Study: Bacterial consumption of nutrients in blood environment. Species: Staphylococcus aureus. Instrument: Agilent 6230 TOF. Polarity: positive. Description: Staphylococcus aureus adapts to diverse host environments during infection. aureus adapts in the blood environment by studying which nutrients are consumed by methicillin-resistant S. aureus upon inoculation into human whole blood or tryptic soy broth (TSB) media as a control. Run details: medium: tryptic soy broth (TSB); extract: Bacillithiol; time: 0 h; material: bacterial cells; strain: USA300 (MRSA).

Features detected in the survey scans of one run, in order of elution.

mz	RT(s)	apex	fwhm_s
90.087	92	1.4e4	45
587.278	92	1.3e4	119
556.280	92	1.3e4	253
712.393	92	1.2e4	338
283.141	92	1.2e4	4
202.103	92	1.2e4	6
524.372	92	1.1e4	18
1008.495	92	1.0e4	237
430.320	92	8.9e3	12
391.286	93	2.2e4	4
539.370	93	2.0e4	11
869.194	93	1.8e4	44
813.131	93	1.6e4	71
296.143	93	1.5e4	9
385.168	93	1.5e4	14
658.512	93	1.5e4	199
867.194	93	1.3e4	63
578.392	93	1.3e4	318
295.197	93	1.3e4	8
811.133	93	1.2e4	60
421.236	93	1.2e4	7
426.216	93	9.4e3	12
467.408	93	8.6e3	8
658.404	94	3.5e4	4
255.099	94	2.8e4	8
327.145	94	2.5e4	9
679.336	94	2.2e4	4
630.482	94	1.5e4	4
312.126	94	1.5e4	17
88.039	94	1.3e4	16
481.428	94	1.0e4	22
297.173	94	9.6e3	7
162.144	95	3.3e4	186
238.084	95	3.2e4	5
488.356	95	1.0e4	13
709.505	95	8.2e3	10
223.155	96	1.5e4	14
164.094	96	1.4e4	7
174.136	96	1.3e4	14
219.043	96	1.2e4	5
308.132	96	1.2e4	13
551.358	96	1.0e4	259
392.282	96	7.6e3	8
104.071	97	3.6e4	9
798.333	97	1.4e4	19
616.469	97	1.1e4	6
303.181	98	3.5e4	16
270.104	98	2.6e4	5
255.173	98	1.7e4	5
317.195	98	1.6e4	5
311.136	98	1.6e4	11
260.156	98	1.3e4	10
524.380	98	1.1e4	91
598.279	98	7.9e3	20
677.351	98	7.0e3	5
464.308	99	9.8e3	4
688.519	99	8.9e3	7
237.163	100	2.3e4	4
215.176	100	2.1e4	4
288.140	100	1.8e4	11
302.178	100	1.6e4	5
228.136	100	1.5e4	15
245.083	100	1.1e4	5
467.132	100	1.1e4	5
674.505	100	9.7e3	4
360.239	100	9.7e3	5
460.297	100	7.3e3	10
571.465	100	7.1e3	29
267.043	101	1.7e4	5
295.202	101	1.2e4	5
274.145	101	1.1e4	9
144.115	101	1.1e4	6
287.147	101	8.6e3	10
388.255	101	8.4e3	10
432.280	101	7.5e3	25
752.510	101	7.4e3	4
416.279	101	7.1e3	8
241.095	102	1.6e4	9
349.181	102	1.6e4	9
172.064	102	1.5e4	5
400.311	102	1.4e4	12
234.146	102	1.1e4	6
213.080	102	1.1e4	4
430.320	102	8.6e3	7
416.050	102	7.8e3	8
230.173	102	7.7e3	6
319.249	103	1.1e4	7
195.129	103	1.1e4	9
660.492	103	7.4e3	4
304.159	104	3.0e4	6
349.140	104	2.2e4	9
361.223	104	1.7e4	13
385.161	104	1.5e4	12
163.128	104	1.5e4	11
177.148	104	1.3e4	183
405.239	104	1.1e4	17
665.443	104	9.7e3	177
325.219	104	9.3e3	7
72.045	104	8.7e3	8
365.184	104	8.3e3	6
466.335	104	8.2e3	23
158.048	105	2.9e4	7
624.342	105	1.6e4	268
580.326	105	1.2e4	58
467.124	105	1.1e4	27
339.215	105	1.1e4	7
430.324	105	8.2e3	17
356.292	105	8.0e3	15
492.303	105	7.8e3	16
227.177	105	7.3e3	4
360.096	106	3.4e4	8
482.408	106	2.6e4	325
115.091	106	2.5e4	15
155.118	106	2.2e4	7
339.123	106	1.3e4	8
219.042	106	1.2e4	4
265.100	106	9.0e3	4
275.131	106	8.9e3	6
290.170	106	8.8e3	16
240.182	106	8.7e3	5
575.484	106	7.2e3	8
776.348	107	1.5e4	18
501.373	107	9.7e3	12
718.488	107	9.3e3	9
387.195	107	9.2e3	5
257.120	107	8.1e3	6
408.340	108	1.2e4	10
575.414	108	1.2e4	47
479.297	108	1.1e4	29
723.498	108	9.1e3	9
434.319	108	8.0e3	6
265.155	108	8.0e3	6
538.389	109	3.3e4	5
311.129	109	1.4e4	5
282.114	109	1.2e4	4
215.070	109	1.2e4	20
483.282	109	1.2e4	25
497.284	109	1.1e4	18
667.691	109	8.1e3	158
540.331	110	1.3e4	298
519.347	110	1.2e4	30
239.102	110	1.0e4	4
598.282	110	8.9e3	100
426.217	110	8.8e3	28
459.328	110	8.6e3	9
513.498	110	8.4e3	57
144.107	111	2.5e4	6
276.128	111	1.8e4	7
127.086	111	1.2e4	4
365.188	111	8.7e3	14
431.242	111	7.1e3	5
318.242	112	3.5e4	9
172.063	112	1.5e4	7
234.148	112	1.2e4	7
369.256	112	1.2e4	7
413.297	112	1.1e4	12
220.135	112	1.1e4	4
229.085	113	1.6e4	4
235.150	113	9.5e3	14
72.044	113	9.3e3	6
483.405	113	8.8e3	22
241.107	113	8.5e3	9
363.311	113	7.4e3	9
285.107	114	7.1e3	9
109.076	115	2.7e4	6
347.209	115	2.4e4	15
226.180	115	2.1e4	38
149.117	115	1.9e4	7
169.102	115	1.7e4	5
284.209	115	1.5e4	9
209.151	115	1.4e4	15
458.373	115	1.4e4	37
421.240	115	1.0e4	200
227.180	115	7.4e3	7
266.096	116	3.1e4	11
220.082	116	9.3e3	15
533.426	116	8.7e3	8
361.237	116	7.6e3	6
477.201	117	3.2e4	11
322.191	117	1.6e4	208
434.312	117	7.6e3	11
547.386	117	7.3e3	59
210.138	117	7.3e3	6
168.124	118	3.0e4	8
151.100	118	2.9e4	11
379.199	118	2.6e4	166
339.124	118	1.4e4	14
424.359	118	1.3e4	30
264.133	118	1.1e4	5
185.099	118	9.4e3	4
431.234	118	7.5e3	22
242.151	119	1.1e4	12
399.127	120	2.2e4	184
496.420	120	1.0e4	315
159.117	120	9.4e3	4
138.043	120	7.9e3	13
425.200	120	7.6e3	11
282.119	120	7.4e3	6
141.103	121	2.9e4	9
199.112	121	1.5e4	6
